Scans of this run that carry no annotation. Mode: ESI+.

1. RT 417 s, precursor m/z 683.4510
strong (>30%): 89.064 121.069 133.091 177.119 247.215 291.243 680.428 680.930 681.430
medium (5-30%): 102.072 124.086 144.083 165.098 451.247

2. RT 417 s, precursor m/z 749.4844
strong (>30%): 749.477
medium (5-30%): 133.091 177.119 247.216 746.467 746.971
weak (<5%): 89.064 121.070 144.083 166.097 291.244 407.220 451.248 747.474

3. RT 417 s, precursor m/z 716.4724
strong (>30%): 89.064 133.092 144.084 166.098 177.120 247.216 291.244 407.219 451.250 713.436
medium (5-30%): 495.276 691.419 691.922 713.939

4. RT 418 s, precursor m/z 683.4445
strong (>30%): 683.437
medium (5-30%): 133.091 247.216 680.429 680.930
weak (<5%): 89.064 102.072 121.070 144.083 177.120 291.244 407.221 451.249 681.433

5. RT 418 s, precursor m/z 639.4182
strong (>30%): 133.092 247.216 636.399 636.902 637.403
medium (5-30%): 89.064 102.072 121.070 124.086 147.087 165.098 177.120 291.244 451.249

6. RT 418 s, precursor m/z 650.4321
strong (>30%): 89.064 133.092 144.084 177.119 247.215 291.245 337.118 407.220 451.249 495.280
medium (5-30%): 121.070 166.097 625.380 647.398

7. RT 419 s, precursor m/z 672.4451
strong (>30%): 89.065 121.070 133.092 144.083 166.098 177.119 247.216 291.245 407.223 451.247 495.278 669.412
medium (5-30%): 147.086 647.391

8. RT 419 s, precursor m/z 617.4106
strong (>30%): 121.070 133.092 247.215 614.386 614.887
medium (5-30%): 89.064 124.086 144.083 147.087 177.119 291.245 540.028 615.388 615.891

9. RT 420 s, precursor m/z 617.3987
strong (>30%): 617.393
medium (5-30%): 133.091 614.384 614.886
weak (<5%): 89.064 121.069 124.086 144.083 177.120 247.215 291.242 451.248 540.029 615.389

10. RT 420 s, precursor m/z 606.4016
strong (>30%): 89.064 121.069 133.091 144.084 166.097 177.120 247.213 291.242 363.194 407.221 451.247 495.273 581.348 603.368

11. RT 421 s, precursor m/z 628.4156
strong (>30%): 89.064 121.070 133.091 177.120 247.215 291.244 407.222 451.247 495.277 603.361 625.383
medium (5-30%): 144.082 147.087 166.097

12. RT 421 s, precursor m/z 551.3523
strong (>30%): 551.350
medium (5-30%): 133.090 548.342 548.843 549.342
weak (<5%): 89.064 121.069 165.097 177.120 247.215 291.244 407.219 451.248 549.672

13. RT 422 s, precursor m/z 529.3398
strong (>30%): 529.336
medium (5-30%): 121.070 133.090 247.215 526.328 526.830
weak (<5%): 89.065 147.085 165.098 177.119 291.246 407.219 451.248 527.330

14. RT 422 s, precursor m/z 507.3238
strong (>30%): 507.323
medium (5-30%): 121.070 133.091 504.312 504.816 505.309
weak (<5%): 89.063 147.084 165.097 177.119 247.216 277.107 451.246 505.817

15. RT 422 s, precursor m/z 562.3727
strong (>30%): 89.064 121.070 133.091 144.082 147.086 177.118 247.216 291.241 347.123 363.188 407.218 451.247 495.275 539.301

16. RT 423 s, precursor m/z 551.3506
strong (>30%): 551.349
medium (5-30%): 133.090 548.340 548.841 549.340
weak (<5%): 89.063 121.069 124.086 147.085 165.097 177.118 247.213 451.246 549.669

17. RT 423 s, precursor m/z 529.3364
strong (>30%): 529.335
medium (5-30%): 121.070 526.326 526.828
weak (<5%): 89.064 124.085 133.091 147.086 177.118 247.215 291.241 407.221 451.244 527.331

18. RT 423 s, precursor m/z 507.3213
strong (>30%): 507.322
medium (5-30%): 121.069 133.091 504.313 504.814 505.312
weak (<5%): 89.064 102.072 165.097 247.216 251.088 277.104 291.242 495.267

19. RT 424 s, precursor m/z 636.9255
strong (>30%): 89.063 133.091 177.119 247.214 291.243
medium (5-30%): 121.069 124.085 144.082 147.085 165.097 166.097 407.219 451.248 495.271

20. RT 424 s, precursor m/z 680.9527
strong (>30%): 89.064 133.091 144.082 177.119 247.215 291.243 337.115 365.149
medium (5-30%): 121.070 166.095 366.153 407.217 451.245 677.466

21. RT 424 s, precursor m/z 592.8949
strong (>30%): 89.063 121.069 133.090 144.081 177.117 247.214 291.241 451.245
medium (5-30%): 102.071 147.085 149.102 165.096 166.095 407.216

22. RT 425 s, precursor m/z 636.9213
strong (>30%): 89.063 121.068 133.090 144.080 177.118 247.214 291.241 337.116 633.440
medium (5-30%): 147.085 165.096 166.095 407.220 451.244

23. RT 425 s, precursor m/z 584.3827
strong (>30%): 89.064 121.069 133.090 144.082 147.085 177.118 247.215 407.216 451.243 495.272 559.331 581.360
medium (5-30%): 166.095 291.240

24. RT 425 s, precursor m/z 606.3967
strong (>30%): 89.063 121.070 133.090 144.083 177.118 247.214 291.241 365.147 407.216 451.243 495.270 573.360 581.343 603.367

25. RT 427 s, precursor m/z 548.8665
strong (>30%): 89.063 121.068 133.090 144.081 177.118 247.212 291.238 337.113 451.239 545.379 546.382
medium (5-30%): 147.086 165.096 495.269

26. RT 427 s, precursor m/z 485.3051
strong (>30%): 485.304
medium (5-30%): 121.069 401.176 419.191 437.200 482.293 482.796 483.304
weak (<5%): 89.065 133.091 165.095 247.210 251.084 407.214

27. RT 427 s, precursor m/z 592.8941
strong (>30%): 89.062 121.068 133.090 177.117 247.213 291.240
medium (5-30%): 147.084 149.100 165.095 292.243 407.215 451.242 589.406 590.412

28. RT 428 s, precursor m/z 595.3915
strong (>30%): 595.393
weak (<5%): 89.063 121.068 124.084 133.089 144.082 166.095 177.116 247.210 407.214 451.242 592.362 592.862 593.372

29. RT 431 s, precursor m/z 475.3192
strong (>30%): 473.358 475.319
medium (5-30%): 472.313 472.813
weak (<5%): 89.064 133.091 207.058 233.078 241.223 251.087 450.292

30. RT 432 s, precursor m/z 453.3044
strong (>30%): 450.295 453.306
medium (5-30%): 89.062 133.088 450.798 451.272
weak (<5%): 181.046 190.958 205.051 251.068 267.060 451.801

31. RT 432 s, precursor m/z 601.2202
strong (>30%): 601.220
medium (5-30%): 233.084 381.104 479.180 599.371
weak (<5%): 89.064 121.067 133.090 177.118 234.089 261.120 365.146 382.108 480.185

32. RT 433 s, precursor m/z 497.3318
strong (>30%): 497.332
medium (5-30%): 494.322 494.823 495.299
weak (<5%): 89.064 121.067 133.090 144.082 177.116 251.087 261.117 277.107 419.229 494.254

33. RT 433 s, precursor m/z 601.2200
strong (>30%): 601.220
medium (5-30%): 233.084 381.105 479.180 599.369
weak (<5%): 89.063 133.090 177.116 234.087 261.116 261.226 365.143 382.107 480.186

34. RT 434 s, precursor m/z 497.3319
strong (>30%): 497.332
medium (5-30%): 89.063 494.326 494.823
weak (<5%): 133.093 144.082 177.116 251.087 261.117 285.072 419.231 433.203 495.323 495.819

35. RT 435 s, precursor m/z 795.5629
strong (>30%): 795.564
weak (<5%): 133.090 792.484 793.543 793.988

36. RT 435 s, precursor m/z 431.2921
strong (>30%): 429.330 431.290
medium (5-30%): 428.282 428.785
weak (<5%): 133.092 179.006 207.059 215.034 251.084 277.102 384.256 406.262

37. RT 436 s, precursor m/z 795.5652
strong (>30%): 795.565
weak (<5%): 133.091 793.543

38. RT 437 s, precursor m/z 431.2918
strong (>30%): 428.281 428.785 429.329 431.288
medium (5-30%): 89.063 207.060 251.088 274.183
weak (<5%): 124.084 218.107 233.078 406.265 406.768 429.784

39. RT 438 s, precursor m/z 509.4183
strong (>30%): 507.343
medium (5-30%): 89.063 133.089 177.117
weak (<5%): 71.090 85.104 87.045 90.066 111.120 144.079 289.168 327.213 328.214 333.196

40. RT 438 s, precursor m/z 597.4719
strong (>30%): 89.063 133.090 177.118 595.396
medium (5-30%): 85.105 113.136 134.095 149.066 175.104 221.145 233.084 381.106 407.062 479.181

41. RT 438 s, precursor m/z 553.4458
strong (>30%): 133.089 551.370
medium (5-30%): 71.089 85.105 89.063 113.135 117.095 127.153 144.079 177.117 519.349
weak (<5%): 221.148 384.254 527.329

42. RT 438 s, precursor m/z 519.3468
strong (>30%): 517.385 519.346
medium (5-30%): 516.335 516.839
weak (<5%): 133.088

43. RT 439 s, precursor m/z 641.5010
strong (>30%): 89.063 133.090 177.116 639.423
medium (5-30%): 85.104 99.121 127.153 134.094 221.144 340.233 592.388 638.396 638.883 639.900

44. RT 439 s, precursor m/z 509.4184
strong (>30%): 89.063 133.089 507.343
medium (5-30%): 71.088 83.089 85.106 117.094 177.116 327.209 483.802
weak (<5%): 239.150 251.090 271.271 333.198

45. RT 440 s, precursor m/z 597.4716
strong (>30%): 89.062 133.089 177.118 595.398
medium (5-30%): 85.104 87.048 127.151 149.065 233.085 362.243 381.110 407.066 479.176 594.359

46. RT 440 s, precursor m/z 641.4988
strong (>30%): 89.063 133.089 177.116 638.387 639.424
medium (5-30%): 85.104 87.048 99.120 117.094 221.142 459.295 638.891 639.890 641.499

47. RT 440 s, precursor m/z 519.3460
strong (>30%): 517.384
medium (5-30%): 519.347
weak (<5%): 516.338 516.835

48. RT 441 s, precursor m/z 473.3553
strong (>30%): 473.357
weak (<5%): 89.063 133.089 233.080 251.087 261.118 450.296 470.293

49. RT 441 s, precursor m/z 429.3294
strong (>30%): 429.330
weak (<5%): 89.064 133.090 207.058 215.027 233.076 251.087 274.179 277.101 303.116 321.127 406.269 406.773

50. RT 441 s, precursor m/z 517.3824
strong (>30%): 517.384
weak (<5%): 89.064 121.067 133.089 221.143 251.082 333.201 514.328 514.825 515.369

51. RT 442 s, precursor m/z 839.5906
strong (>30%): 839.592
weak (<5%): 133.089 837.575

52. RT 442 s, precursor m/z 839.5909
strong (>30%): 839.591
weak (<5%): 133.090 837.576

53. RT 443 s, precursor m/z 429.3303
strong (>30%): 429.330
weak (<5%): 80.058 89.063 133.091 149.062 233.075 251.085 274.188 277.107 321.131 365.155 406.268 406.759 427.313

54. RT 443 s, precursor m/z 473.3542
strong (>30%): 473.357
weak (<5%): 87.046 89.062 117.094 133.089 233.078 251.086 261.118 318.214 450.289 471.339

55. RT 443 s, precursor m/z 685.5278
strong (>30%): 89.062 133.089 177.116
medium (5-30%): 85.104 117.094 127.150 131.073 134.089 183.215 221.143 227.246 271.271 682.428 683.423

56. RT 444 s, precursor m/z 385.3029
strong (>30%): 385.302
medium (5-30%): 207.060 233.077 251.085 277.103 321.127 362.240
weak (<5%): 89.062 163.029 183.083 196.091 227.111 271.144 293.151

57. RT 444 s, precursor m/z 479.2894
strong (>30%): 137.003 219.011
medium (5-30%): 89.063 133.090 191.015 193.067 201.000 220.014 237.022 275.074 293.084 349.150 477.331
weak (<5%): 147.024

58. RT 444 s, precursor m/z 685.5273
strong (>30%): 89.063 133.089 177.117
medium (5-30%): 85.104 117.095 134.094 183.215 221.146 227.245 619.453 682.451 682.914 683.433 685.534

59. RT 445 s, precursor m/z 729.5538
strong (>30%): 89.063 133.089 177.116
medium (5-30%): 85.104 87.048 117.095 134.092 183.215 221.143 271.268 547.346 663.478 726.471 727.459

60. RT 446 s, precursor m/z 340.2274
strong (>30%): 251.088 340.227
medium (5-30%): 105.037 161.070 163.034 163.079 183.084 207.060 233.078 249.121 277.104 303.117 318.214 321.128

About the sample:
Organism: Homo sapiens
Mass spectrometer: maXis
Preparation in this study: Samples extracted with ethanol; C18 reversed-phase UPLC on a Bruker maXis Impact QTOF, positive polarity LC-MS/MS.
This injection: clinical group: healthy late preterm infant; method: C18 RP-UPLC maXis Impact positive mode; material: skin swab
